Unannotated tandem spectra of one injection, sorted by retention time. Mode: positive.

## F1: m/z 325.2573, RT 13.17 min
**Large, 33-100%** 88.1133; 238.1571; 264.9498
**Medium, 8-33%** 84.0867; 142.9387; 161.0179; 183.0102; 222.9776; 223.0708; 223.9761; 224.1187; 242.1505; 264.9894; 283.1822

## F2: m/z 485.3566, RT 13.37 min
**Large, 33-100%** 485.3582
**Medium, 8-33%** 59.0613; 424.9757

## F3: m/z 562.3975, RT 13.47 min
**Large, 33-100%** 562.3945
**Medium, 8-33%** 88.1117

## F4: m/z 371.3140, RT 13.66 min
**Large, 33-100%** 311.0200; 311.1179; 326.9865
**Medium, 8-33%** 59.0622; 88.1126; 102.1290; 111.0491; 117.0685; 223.0420; 251.9635; 284.1564; 292.9890; 294.1679; 310.9814

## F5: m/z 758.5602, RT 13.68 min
**Large, 33-100%** 758.5671
**Medium, 8-33%** 184.0725
**Small, 0-8%** 124.9993; 281.0505; 496.3380; 699.5117

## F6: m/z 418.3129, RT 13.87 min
**Large, 33-100%** 88.1124
**Small, 0-8%** 333.0245; 336.1251

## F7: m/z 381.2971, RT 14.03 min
**Large, 33-100%** 320.9377; 381.2956
**Medium, 8-33%** 260.9560
**Small, 0-8%** 88.1133; 102.1278; 103.1314; 220.9161

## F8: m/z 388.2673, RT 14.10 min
**Large, 33-100%** 371.2240
**Medium, 8-33%** 88.1139; 371.3104; 371.3202
**Small, 0-8%** 259.1864

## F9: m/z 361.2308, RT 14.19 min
**Large, 33-100%** 361.2336
**Medium, 8-33%** 240.9885
**Small, 0-8%** 128.9560; 163.0627; 180.9785; 256.9995; 259.0004; 278.9557; 282.8690; 298.9008; 300.8839; 300.9541; 301.0165; 301.0398

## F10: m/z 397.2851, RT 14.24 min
**Large, 33-100%** 276.9475; 336.9726; 397.2840
**Medium, 8-33%** 88.1129; 128.9483; 258.9357
**Small, 0-8%** 59.0675; 173.0426

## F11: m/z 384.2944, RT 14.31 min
**Large, 33-100%** 227.1273; 255.1213; 323.9804
**Medium, 8-33%** 57.0757; 73.0295; 88.1117; 323.9156
**Small, 0-8%** 288.9339

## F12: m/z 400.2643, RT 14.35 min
**Large, 33-100%** 271.1528; 383.2784
**Medium, 8-33%** 88.1122; 165.0909; 339.9740
**Small, 0-8%** 89.0600; 121.0643; 133.0866; 177.1087; 209.1165; 277.2138; 327.2015

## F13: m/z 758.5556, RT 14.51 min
**Large, 33-100%** 758.5662
**Medium, 8-33%** 184.0732

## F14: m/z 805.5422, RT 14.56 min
**Large, 33-100%** 414.2671; 805.5531
**Medium, 8-33%** 413.2579; 415.2756; 745.3008
**Small, 0-8%** 621.4699; 720.4901

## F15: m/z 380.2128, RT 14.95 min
**Large, 33-100%** 102.1288; 259.9402; 279.0956; 319.8806; 380.2175
**Medium, 8-33%** 216.8943; 279.0848; 301.8643
**Small, 0-8%** 88.1150; 301.8799; 320.0141

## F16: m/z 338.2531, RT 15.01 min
**Large, 33-100%** 217.8650; 338.2544
**Medium, 8-33%** 80.9470; 88.1130; 102.1327; 277.9489; 278.9558
**Small, 0-8%** 100.1138; 104.9931

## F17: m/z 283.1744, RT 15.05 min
**Large, 33-100%** 163.0263; 283.1732
**Medium, 8-33%** 102.9682; 114.9613; 162.9933; 171.0327; 227.0843; 264.9498
**Small, 0-8%** 223.0812

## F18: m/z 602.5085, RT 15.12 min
**Large, 33-100%** 602.5175
**Medium, 8-33%** 88.1127
**Small, 0-8%** 212.1275; 417.2428

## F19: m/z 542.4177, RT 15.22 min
**Large, 33-100%** 88.1139; 507.3339
**Medium, 8-33%** 225.0033; 253.0385; 495.2997

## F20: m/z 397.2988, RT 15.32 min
**Large, 33-100%** 276.9421; 336.9673
**Medium, 8-33%** 88.1135; 128.9516; 336.9845
**Small, 0-8%** 59.0646; 102.1290

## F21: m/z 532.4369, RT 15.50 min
**Large, 33-100%** 515.3581; 515.4136
**Medium, 8-33%** 143.0164; 233.1883; 277.2163; 329.2148; 403.2309
**Small, 0-8%** 89.0607; 121.0642; 133.0858; 165.0917; 177.1130; 209.1138; 321.2409

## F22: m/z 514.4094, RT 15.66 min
**Large, 33-100%** 514.4084
**Medium, 8-33%** 88.1132
**Small, 0-8%** 100.1121; 102.1254; 119.0891; 371.1669; 413.2561; 413.2741; 429.2547; 453.8975; 454.0780; 454.1938; 470.1046

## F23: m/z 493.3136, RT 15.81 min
**Large, 33-100%** 102.1285; 493.3124
**Medium, 8-33%** 103.1317

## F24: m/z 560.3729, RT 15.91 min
**Large, 33-100%** 560.3785
**Small, 0-8%** 102.1298; 231.9786

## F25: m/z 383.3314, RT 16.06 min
**Large, 33-100%** 383.3309
**Medium, 8-33%** 322.9910; 338.9966
**Small, 0-8%** 88.1138; 133.0875; 256.9648; 257.0033; 271.1535; 322.9300

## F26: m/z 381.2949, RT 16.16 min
**Large, 33-100%** 260.9578; 381.2924
**Medium, 8-33%** 102.1312; 320.9460
**Small, 0-8%** 103.1320; 280.1012; 294.1811; 299.0073; 320.9599

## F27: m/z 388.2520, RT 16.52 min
**Large, 33-100%** 371.2281; 388.2547
**Medium, 8-33%** 371.3093; 371.3269
**Small, 0-8%** 88.1128; 327.9292

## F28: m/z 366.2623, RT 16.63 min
**Large, 33-100%** 88.1131; 279.0941
**Medium, 8-33%** 201.0442
**Small, 0-8%** 204.0567; 262.0065; 314.9248

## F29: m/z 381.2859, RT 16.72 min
**Large, 33-100%** 260.9586; 320.9505
**Medium, 8-33%** 88.1108; 216.9561; 321.0253; 362.9985
**Small, 0-8%** 102.1247

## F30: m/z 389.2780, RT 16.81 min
**Large, 33-100%** 263.0190; 345.0221
**Medium, 8-33%** 329.0051; 372.3259; 389.2733
**Small, 0-8%** 104.9903; 107.9638; 164.9110; 181.0492; 204.9740; 206.9936; 266.9140; 281.0302; 302.9753

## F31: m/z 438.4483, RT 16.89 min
**Large, 33-100%** 88.1135; 100.1140; 438.4460

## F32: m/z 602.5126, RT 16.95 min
**Large, 33-100%** 88.1126; 602.5159
**Medium, 8-33%** 212.1168
**Small, 0-8%** 102.1247

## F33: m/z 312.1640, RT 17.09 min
**Large, 33-100%** 183.1004; 239.1486; 295.1913
**Medium, 8-33%** 221.1179
**Small, 0-8%** 88.1133; 121.0627; 165.0908; 251.9691

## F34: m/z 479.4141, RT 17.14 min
**Large, 33-100%** 88.1132
**Medium, 8-33%** 89.1162
**Small, 0-8%** 413.2723

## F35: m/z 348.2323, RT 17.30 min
**Large, 33-100%** 98.9849; 262.9801; 276.8970; 331.0012
**Medium, 8-33%** 176.9921; 183.9875; 244.0456; 253.0052; 254.9949; 294.9093
**Small, 0-8%** 104.9914; 107.9678; 263.0201; 348.2351

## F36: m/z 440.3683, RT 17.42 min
**Large, 33-100%** 88.1122; 256.9571; 259.9381
**Medium, 8-33%** 102.1269; 319.9967
**Small, 0-8%** 180.9811

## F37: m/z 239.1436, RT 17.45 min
**Large, 33-100%** 239.1429
**Medium, 8-33%** 163.0719; 163.0772; 180.9783; 197.0966
**Small, 0-8%** 80.9488; 102.1240; 105.0328; 133.0860; 155.0474; 160.9899; 170.0806

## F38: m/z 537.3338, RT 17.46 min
**Large, 33-100%** 537.3389
**Medium, 8-33%** 504.1177; 535.6783
**Small, 0-8%** 281.0600; 282.0499; 367.1103; 372.9489; 459.1857; 477.2189

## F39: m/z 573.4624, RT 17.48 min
**Large, 33-100%** 573.4678
**Medium, 8-33%** 59.0663; 413.2640; 453.1853; 453.2018; 513.2361
**Small, 0-8%** 415.2771

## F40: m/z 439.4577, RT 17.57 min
**Large, 33-100%** 88.1142; 214.9528; 227.1975
**Medium, 8-33%** 59.0615; 89.1139; 101.1124; 127.0911; 222.8081; 222.9176; 238.8673; 258.9918; 275.1147; 318.9783; 338.1928

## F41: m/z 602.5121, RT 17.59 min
**Large, 33-100%** 88.1125; 212.1158; 602.5104
**Medium, 8-33%** 102.1268; 103.1263; 284.9814; 416.2558; 417.2599; 519.2557; 537.2509; 555.2650; 585.2949
**Small, 0-8%** 59.0618; 325.0263

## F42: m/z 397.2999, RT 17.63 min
**Large, 33-100%** 276.9482; 336.9691; 397.3016
**Medium, 8-33%** 59.0631; 88.1138; 293.0034; 339.1582
**Small, 0-8%** 173.0416; 232.9524; 258.9349; 337.0645

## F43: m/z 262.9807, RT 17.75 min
**Large, 33-100%** 203.1128; 262.9817
**Medium, 8-33%** 104.9932; 143.0550; 203.0800
**Small, 0-8%** 101.0088; 132.1407; 143.0146; 143.0200; 143.0338; 203.0347

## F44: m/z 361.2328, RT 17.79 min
**Large, 33-100%** 361.2355
**Medium, 8-33%** 240.8970; 240.9898; 256.9427; 298.9306; 300.9252; 342.9856
**Small, 0-8%** 88.1108; 128.9518; 154.9346; 163.0749; 198.8972; 238.8837; 282.9051

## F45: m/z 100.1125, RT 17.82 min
**Large, 33-100%** 55.0565; 83.0871; 100.1140
**Small, 0-8%** 53.0400; 55.0783

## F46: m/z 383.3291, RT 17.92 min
**Large, 33-100%** 383.3300
**Medium, 8-33%** 130.9350; 164.1085; 172.9819; 218.9016; 218.9424; 322.9920
**Small, 0-8%** 158.9007; 174.9338; 260.9536; 262.8941; 322.9501; 339.0293

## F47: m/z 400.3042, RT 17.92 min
**Large, 33-100%** 271.1556; 383.2797; 400.3035
**Medium, 8-33%** 88.1138; 121.0650; 165.0928

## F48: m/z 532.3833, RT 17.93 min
**Large, 33-100%** 515.3651; 532.3853
**Medium, 8-33%** 403.2263; 515.3443
**Small, 0-8%** 165.0900; 277.2198

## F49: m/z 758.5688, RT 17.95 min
**Large, 33-100%** 758.5707
**Medium, 8-33%** 184.0716
**Small, 0-8%** 124.9975

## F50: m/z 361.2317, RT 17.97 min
**Large, 33-100%** 240.9868
**Medium, 8-33%** 98.9765; 240.9033; 256.9391; 301.0431
**Small, 0-8%** 154.9326; 196.9170; 240.9173; 256.9507; 298.9964; 300.8250; 300.9151; 300.9976; 301.0180

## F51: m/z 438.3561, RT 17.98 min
**Large, 33-100%** 438.3517
**Medium, 8-33%** 100.1108; 256.9607; 257.9733; 421.3481
**Small, 0-8%** 254.1494; 255.9843; 256.9690

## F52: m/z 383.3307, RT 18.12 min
**Large, 33-100%** 218.9498; 322.9901; 339.0064; 383.3300
**Medium, 8-33%** 130.9307; 154.9338; 172.9830; 174.9210; 200.9807; 219.0224; 234.9847; 236.9354; 242.9771; 322.9689

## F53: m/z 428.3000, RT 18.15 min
**Large, 33-100%** 428.2997
**Medium, 8-33%** 271.1483; 299.1429; 383.2652
**Small, 0-8%** 100.1086; 100.1147; 102.1311; 301.9764; 367.9720

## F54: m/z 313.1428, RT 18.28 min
**Large, 33-100%** 91.0538; 149.0214; 205.0873; 234.9226
**Medium, 8-33%** 184.1039; 239.0672; 252.9583; 268.1505
**Small, 0-8%** 183.1008; 234.8847

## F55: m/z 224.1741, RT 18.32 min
**Large, 33-100%** 224.1764
**Medium, 8-33%** 141.1428; 167.9940
**Small, 0-8%** 91.0577; 150.0245; 160.1126; 182.0905

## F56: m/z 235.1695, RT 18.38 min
**Large, 33-100%** 235.1673
**Small, 0-8%** 113.9535

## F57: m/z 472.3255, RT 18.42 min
**Large, 33-100%** 472.3267
**Medium, 8-33%** 315.1768
**Small, 0-8%** 121.0688; 133.0884; 209.1139; 427.2988

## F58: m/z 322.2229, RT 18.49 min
**Large, 33-100%** 201.9722; 239.1499; 262.9778; 322.2209
**Medium, 8-33%** 84.0903; 100.1132; 104.9914; 158.0458; 200.9762; 217.9563; 261.9459; 262.0316; 305.2716
**Small, 0-8%** 218.9795

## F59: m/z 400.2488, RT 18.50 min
**Large, 33-100%** 271.1517; 383.2775
**Medium, 8-33%** 88.1115; 256.9648; 338.9659; 339.9693; 400.2524
**Small, 0-8%** 121.0665; 165.0912; 177.1108; 381.9148

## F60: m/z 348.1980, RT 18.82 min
**Large, 33-100%** 98.9840; 331.0030
**Medium, 8-33%** 174.9891; 176.9869; 252.9973; 254.9925
**Small, 0-8%** 113.0604; 276.8876; 276.9016

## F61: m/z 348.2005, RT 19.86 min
**Large, 33-100%** 98.9844; 331.0003
**Medium, 8-33%** 174.9907; 176.9884; 252.9940; 254.9908; 348.1961
**Small, 0-8%** 113.0621

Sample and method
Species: Rattus norvegicus
Method: positive mode
Strain: high capacity runner (HCR)
Material: isolated skeletal muscle mitochondria (gastrocnemius)
Treatment: rest (no exercise)
Dataset: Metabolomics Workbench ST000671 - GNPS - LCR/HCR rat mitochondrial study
